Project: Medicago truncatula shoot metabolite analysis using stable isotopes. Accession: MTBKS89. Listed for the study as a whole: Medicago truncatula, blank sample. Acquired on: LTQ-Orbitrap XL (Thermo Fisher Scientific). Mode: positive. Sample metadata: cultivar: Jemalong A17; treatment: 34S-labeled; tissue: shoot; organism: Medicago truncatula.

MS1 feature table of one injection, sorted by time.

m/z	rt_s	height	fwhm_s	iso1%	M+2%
411.199	1150	2.6e5	10	21	-
175.148	1150	2.4e5	10	-	-
311.076	1150	1.8e5	10	-	-
213.539	1150	1.3e5	8	-	-
697.272	1150	1.3e5	10	38	-
385.045	1150	1.3e5	10	-	-
214.086	1150	1.1e5	10	-	-
371.207	1152	1.9e5	10	-	-
373.184	1155	6.3e5	8	16	-
379.100	1155	5.4e5	8	16	-
519.244	1155	4.3e5	8	26	-
396.187	1155	2.4e5	10	17	-
198.036	1155	2.1e5	8	-	-
401.142	1155	1.6e5	10	-	-
351.202	1155	1.4e5	10	-	-
218.550	1155	1.1e5	8	-	-
541.226	1155	1.1e5	8	-	-
442.198	1155	1.0e5	8	-	-
388.254	1157	3.0e5	8	16	-
398.109	1157	2.5e5	10	-	-
420.223	1157	1.2e5	10	-	-
425.176	1159	3.0e5	8	-	-
447.158	1159	2.7e5	8	15	19
602.246	1159	1.6e5	8	-	-
423.180	1159	1.5e5	8	-	-
422.176	1159	1.4e5	27	-	-
295.113	1159	1.2e5	8	-	-
200.058	1161	4.0e5	10	16	-
140.071	1161	2.4e5	10	-	-
321.097	1161	2.3e5	6	-	-
386.076	1161	1.8e5	8	-	-
284.113	1161	1.4e5	10	-	-
361.140	1161	1.4e5	10	-	-
625.222	1161	1.2e5	8	-	-
211.566	1161	1.0e5	10	-	-
526.250	1161	1.0e5	8	-	-
523.204	1163	5.1e5	8	25	-
163.060	1163	2.6e5	10	-	-
329.157	1163	2.3e5	8	-	-
127.112	1163	2.1e5	10	-	-
109.101	1163	1.4e5	8	-	-
214.068	1165	2.9e5	10	-	-
389.181	1165	2.0e5	10	-	-
209.117	1165	1.1e5	12	-	-
338.145	1165	1.0e5	10	-	-
441.234	1167	4.3e5	12	21	-
381.176	1167	2.7e5	8	14	-
506.193	1167	2.0e5	8	32	-
458.260	1167	1.8e5	10	21	-
463.215	1167	1.1e5	10	-	-
384.187	1169	3.0e5	8	18	-
339.119	1169	2.7e5	10	14	-
389.142	1169	1.8e5	8	-	-
367.160	1169	1.6e5	8	-	-
249.061	1169	1.4e5	14	-	-
337.140	1169	1.2e5	12	-	-
321.145	1169	9.9e4	10	-	-
228.065	1171	3.9e5	8	24	-
417.176	1171	3.6e5	10	22	-
439.158	1171	3.3e5	8	-	-
309.118	1171	3.1e5	8	-	-
405.173	1171	2.7e5	8	-	-
237.070	1171	2.2e5	12	24	-
295.103	1171	1.7e5	8	-	-
248.578	1171	1.6e5	8	-	-
211.073	1171	1.6e5	8	-	-
295.086	1171	1.4e5	6	-	-
379.150	1171	1.2e5	10	-	-
365.135	1171	1.2e5	10	-	-
251.149	1171	1.0e5	8	-	-
230.103	1173	5.2e5	8	11	-
457.169	1173	4.2e5	12	18	-
452.213	1173	1.4e5	21	20	-
538.287	1173	1.2e5	10	27	-
402.234	1173	1.2e5	10	-	-
258.563	1173	1.0e5	10	-	-
667.262	1175	1.9e5	8	28	-
245.186	1177	4.8e5	10	14	-
329.075	1177	3.4e5	11	15	-
275.160	1177	2.9e5	9	15	-
261.087	1177	2.0e5	9	11	-
289.082	1177	2.0e5	12	14	-
705.275	1177	1.3e5	7	-	-
456.245	1177	1.2e5	7	-	-
404.156	1179	5.2e5	9	17	-
404.228	1179	3.7e5	19	19	8
316.139	1179	2.1e5	9	-	-
189.128	1179	1.6e5	11	-	-
409.111	1179	1.6e5	9	23	-
297.142	1179	1.3e5	9	-	-
695.303	1179	1.0e5	7	35	-
434.276	1181	6.2e5	7	23	-
794.455	1181	5.5e5	7	37	-
799.410	1181	5.2e5	7	40	-
408.191	1181	5.0e5	7	40	-
681.278	1181	3.9e5	9	34	-
214.086	1181	3.4e5	7	19	-
223.091	1181	3.3e5	7	27	-
640.262	1181	2.3e5	9	28	-
473.170	1181	1.9e5	7	21	-
777.428	1181	1.5e5	7	-	-
151.112	1181	1.4e5	21	-	-
371.207	1181	1.4e5	7	-	-
167.143	1181	1.0e5	7	-	-
385.138	1182	3.6e5	9	-	-
380.182	1182	3.3e5	9	20	-
728.371	1182	2.6e5	7	35	-
733.327	1182	2.5e5	7	-	-
375.149	1182	2.1e5	7	-	-
160.170	1182	2.0e5	9	-	-
408.214	1182	1.9e5	9	-	-
459.185	1182	1.8e5	13	21	-
840.520	1182	1.5e5	7	-	-
377.146	1182	1.1e5	7	-	-
454.229	1184	5.8e5	13	20	-
201.557	1184	3.0e5	11	17	-
345.155	1184	2.3e5	9	-	-
305.124	1184	2.2e5	11	13	-
390.213	1184	2.2e5	9	17	-
231.050	1184	2.1e5	11	-	-
367.137	1184	1.7e5	9	-	-
362.181	1184	1.4e5	8	-	-
183.102	1184	1.3e5	9	-	-
792.439	1184	1.3e5	9	36	-
407.183	1184	1.0e5	11	41	-
360.213	1184	1.0e5	9	-	-
233.591	1186	5.6e5	10	21	-
432.260	1186	4.1e5	10	23	-
107.086	1186	2.1e5	10	-	-
726.356	1186	1.9e5	8	-	-
222.083	1186	1.9e5	10	-	-
213.078	1186	1.6e5	10	-	-
731.311	1186	1.4e5	8	-	-
137.096	1186	1.3e5	8	-	-
229.144	1186	1.2e5	10	-	-
471.154	1186	1.2e5	10	-	-
408.223	1186	1.2e5	9	-	-
607.130	1188	1.7e5	10	-	-
460.218	1188	1.4e5	8	-	-
481.132	1188	1.3e5	8	-	-
476.177	1190	2.4e5	10	20	-
331.150	1190	1.9e5	8	-	-
417.119	1190	1.4e5	8	-	-
417.176	1190	1.2e5	10	-	-
538.287	1190	1.2e5	8	-	-
379.160	1192	4.7e5	10	18	-
224.092	1192	3.7e5	10	-	-
438.224	1192	1.8e5	8	-	-
455.249	1192	1.6e5	8	-	-
419.153	1192	1.5e5	10	-	-
379.100	1194	4.0e5	10	19	-
414.197	1194	2.6e5	10	18	-
357.118	1194	2.2e5	10	-	-
439.218	1194	2.2e5	14	22	-
361.140	1194	1.6e5	10	-	-
653.282	1194	1.2e5	8	-	-
195.065	1196	4.0e5	10	-	-
432.281	1196	2.4e5	10	18	-
369.191	1198	2.6e5	10	19	-
325.186	1198	2.0e5	8	-	-
227.128	1198	1.6e5	8	-	-
269.123	1198	1.6e5	8	-	-
424.218	1198	1.4e5	8	-	-
107.070	1198	1.3e5	10	-	-
289.071	1200	5.1e5	8	18	-
451.124	1200	2.8e5	8	19	-
510.255	1200	2.5e5	8	25	-
473.106	1200	1.5e5	8	-	-
167.013	1202	3.5e5	157	-	-
697.272	1202	2.3e5	19	-	-
654.612	1202	1.6e5	9	-	-
365.135	1202	1.5e5	9	-	-
422.166	1202	1.4e5	11	-	-
209.154	1204	3.4e5	11	16	-
125.986	1204	2.6e5	159	-	-
227.164	1204	2.3e5	9	-	-
234.599	1204	1.7e5	9	-	-
371.207	1204	1.6e5	9	-	-
713.304	1204	1.5e5	9	42	-
214.086	1204	1.3e5	9	-	-
389.217	1204	1.0e5	9	-	-
374.145	1207	2.8e5	11	-	-
409.161	1207	2.3e5	9	-	-
551.188	1207	2.0e5	9	-	-
565.156	1207	1.7e5	9	-	-
466.265	1207	1.0e5	9	-	-
489.197	1209	3.6e5	9	24	20
436.343	1209	1.9e5	159	-	-
406.208	1211	5.3e5	9	21	-
513.195	1211	5.1e5	9	23	-
209.117	1211	3.2e5	11	-	-
265.083	1211	2.8e5	9	27	-
434.166	1211	2.6e5	9	-	-
455.192	1211	2.5e5	9	-	-
411.163	1211	2.2e5	11	-	-
392.228	1211	1.5e5	9	-	-
191.143	1211	1.5e5	13	-	-
369.152	1211	1.3e5	9	-	-
473.202	1211	1.3e5	13	24	-
364.197	1211	1.2e5	9	-	-
437.181	1211	1.2e5	9	-	-
529.160	1211	1.0e5	9	-	-
375.127	1213	6.7e5	8	15	-
353.145	1213	3.5e5	8	16	-
177.112	1213	2.8e5	8	-	-
216.563	1213	2.4e5	8	-	-
491.178	1213	2.2e5	8	-	-
456.213	1215	6.1e5	11	26	-
348.148	1215	3.0e5	8	-	-
446.260	1215	9.7e4	8	-	-
827.347	1217	2.1e5	13	48	13
593.151	1217	1.8e5	15	32	-
574.204	1217	1.5e5	9	-	-
414.177	1217	1.3e5	11	43	-
184.003	1217	1.2e5	89	-	-
387.202	1219	4.7e5	11	21	-
409.184	1219	1.7e5	11	-	-
417.174	1222	2.3e5	9	17	-
377.181	1222	1.6e5	11	-	-
249.061	1222	1.5e5	11	-	-
217.073	1222	1.4e5	9	-	-
492.208	1222	1.0e5	11	-	-
452.213	1224	2.9e5	9	-	-
326.181	1224	2.2e5	9	-	-
333.166	1224	2.0e5	11	-	-
151.112	1224	1.8e5	11	-	-
457.169	1224	1.8e5	11	-	-
331.137	1224	1.6e5	9	-	-
331.173	1224	1.5e5	15	20	-
129.128	1224	1.3e5	15	-	-
326.218	1224	1.2e5	11	-	-
435.187	1224	1.1e5	9	-	-
237.070	1224	9.6e4	9	-	-
390.140	1226	5.6e5	11	18	-
309.191	1226	3.0e5	15	20	-
147.138	1226	2.1e5	13	-	-
759.284	1226	2.1e5	9	29	-
395.095	1226	2.0e5	11	-	-
279.171	1226	2.0e5	9	-	-
528.235	1226	1.8e5	13	29	-
443.298	1228	4.0e5	8	19	-
238.071	1228	2.2e5	8	-	-
239.128	1228	1.4e5	11	-	-
418.208	1228	1.2e5	11	-	-
359.170	1230	3.8e5	10	19	-
398.202	1230	2.1e5	10	-	-
363.165	1230	1.6e5	10	-	-
221.568	1232	3.6e5	8	25	-
408.213	1232	3.5e5	9	22	-
476.307	1232	2.7e5	9	-	-
230.573	1232	2.6e5	8	26	-
725.303	1232	2.4e5	8	-	-
463.124	1232	2.2e5	8	-	-
439.218	1232	2.0e5	13	22	-
412.200	1232	1.6e5	9	-	-
339.202	1232	1.5e5	9	-	-
454.229	1232	1.0e5	14	25	-
530.214	1234	5.3e5	9	31	4
532.193	1234	2.1e5	7	-	-
759.319	1234	1.1e5	7	-	-
427.194	1236	1.8e5	9	-	-
481.123	1236	1.4e5	9	-	-
422.239	1236	1.3e5	9	-	-
521.177	1236	9.8e4	9	28	-
218.062	1238	6.3e5	9	18	-
305.087	1238	2.7e5	9	-	-
612.250	1238	2.2e5	9	24	-
397.171	1238	1.7e5	9	-	-
341.108	1238	1.6e5	9	-	-
410.202	1238	1.5e5	15	-	-
352.161	1238	1.2e5	9	-	-
351.155	1238	1.1e5	13	-	-
622.253	1238	1.1e5	7	-	-
389.217	1239	4.2e5	7	21	-
387.129	1239	3.7e5	9	22	-
422.166	1239	3.1e5	9	17	-
492.244	1239	2.4e5	7	18	-
427.121	1239	1.5e5	9	-	-
405.140	1239	1.3e5	9	-	-
497.200	1239	1.2e5	7	-	-
352.233	1241	6.2e5	9	18	-
329.157	1241	5.9e5	9	16	-
201.557	1241	4.8e5	13	21	-
145.122	1241	3.4e5	9	-	-
324.202	1241	3.2e5	9	17	-
315.086	1241	2.3e5	9	27	-
535.145	1241	1.9e5	9	28	-
629.165	1241	1.0e5	8	-	-
411.199	1241	1.0e5	9	-	-
648.345	1241	9.6e4	9	-	-
658.235	1243	2.6e5	8	29	-
623.198	1243	1.9e5	8	-	-
663.190	1243	9.8e4	8	-	-
442.229	1245	1.8e5	8	-	-
231.050	1245	1.6e5	17	-	-
299.070	1245	1.3e5	8	-	-
381.196	1245	1.2e5	8	-	-
447.184	1245	1.1e5	10	18	-
654.297	1245	1.1e5	8	-	-
380.182	1247	4.0e5	8	22	-
385.137	1247	3.4e5	8	-	-
349.140	1247	3.2e5	8	17	-
305.123	1247	1.8e5	13	16	-
221.568	1247	1.6e5	8	-	-
190.049	1247	1.5e5	15	-	-
408.213	1247	1.4e5	8	-	-
262.129	1247	1.2e5	10	-	-
206.066	1247	1.0e5	10	-	-
483.198	1249	2.8e5	10	24	-
225.149	1249	2.3e5	17	-	-
703.259	1251	6.6e5	10	40	-
380.629	1251	6.5e5	8	40	-
387.202	1251	4.6e5	10	21	-
698.304	1251	3.7e5	8	42	-
699.288	1251	2.4e5	10	34	-
369.121	1251	2.0e5	10	32	-
409.184	1251	1.5e5	10	-	-
663.267	1251	9.6e4	10	-	-
352.161	1253	1.6e5	10	19	-
624.287	1255	3.9e5	8	29	-
658.235	1255	3.5e5	11	33	-
425.202	1255	1.8e5	11	21	-
360.129	1255	1.6e5	11	18	-
588.175	1255	1.4e5	10	-	-
663.190	1255	1.3e5	11	-	-
469.182	1255	1.2e5	8	-	-
340.081	1255	1.2e5	11	-	-
629.242	1255	1.2e5	8	-	-
307.175	1257	4.9e5	9	16	-
329.157	1257	4.6e5	9	17	-
570.319	1257	4.0e5	6	63	-
352.233	1257	4.0e5	9	19	-
623.198	1257	2.8e5	9	30	-
145.122	1257	2.7e5	9	-	-
218.102	1257	2.3e5	11	-	-
467.116	1257	2.0e5	11	-	-
324.202	1257	1.2e5	9	-	-
454.229	1257	1.1e5	20	20	-
427.123	1257	9.7e4	15	-	-
475.145	1260	6.1e5	9	22	-
462.161	1260	2.6e5	11	21	-
493.135	1260	2.3e5	9	22	-
492.172	1260	2.1e5	9	-	-
497.127	1260	1.5e5	9	-	-
503.119	1260	1.3e5	9	-	-
508.239	1262	2.6e5	9	28	-
270.095	1262	2.5e5	9	11	-
326.181	1262	1.7e5	11	-	-
175.148	1262	1.5e5	13	-	-
351.119	1262	1.4e5	9	-	-
513.195	1262	1.2e5	9	-	-
309.155	1262	1.0e5	9	-	-
174.040	1262	1.0e5	9	-	-
408.187	1264	3.6e5	9	-	-
279.171	1264	3.4e5	11	17	-
207.138	1264	2.9e5	11	-	-
378.140	1264	2.2e5	11	-	-
455.192	1264	2.1e5	11	27	-
413.142	1264	1.9e5	9	-	-
387.129	1264	1.3e5	19	-	-
383.095	1264	1.2e5	9	-	-
422.166	1264	1.2e5	19	-	-
420.223	1264	1.1e5	11	-	-
655.298	1264	1.1e5	11	-	-
405.140	1264	9.9e4	11	-	-
490.229	1266	5.4e5	11	22	-
495.184	1266	4.1e5	11	26	-
256.078	1266	2.3e5	8	-	-
407.182	1266	1.9e5	10	-	-
425.179	1266	1.6e5	11	-	-
520.333	1266	1.5e5	8	-	-
223.133	1266	1.4e5	10	-	-
381.176	1266	1.0e5	8	-	-
437.202	1268	1.9e5	10	19	-
425.190	1268	1.2e5	8	-	-
393.176	1270	4.8e5	7	17	-
459.184	1270	3.6e5	9	20	-
713.304	1270	3.6e5	11	36	12
387.202	1270	3.2e5	9	20	-
375.165	1270	2.3e5	11	25	-
407.168	1270	2.1e5	9	21	-
415.158	1270	1.5e5	9	19	-
413.221	1270	1.4e5	9	-	-
679.282	1272	4.2e5	9	33	-
806.364	1272	4.0e5	9	39	-
696.308	1272	1.7e5	9	-	-
884.413	1272	9.9e4	7	-	-
384.187	1273	4.0e5	9	-	-
389.142	1273	3.8e5	7	16	-
492.231	1273	1.3e5	10	-	-
529.138	1273	1.3e5	10	26	-
209.157	1273	1.3e5	12	-	-
545.182	1273	1.2e5	10	20	-
311.098	1273	1.2e5	9	-	-
293.087	1273	1.1e5	8	-	-
871.362	1273	1.0e5	9	-	-
107.384	1275	3.8e5	7	-	-
327.065	1275	3.7e5	9	14	-
439.197	1275	3.7e5	8	19	-
513.166	1275	3.3e5	12	27	-
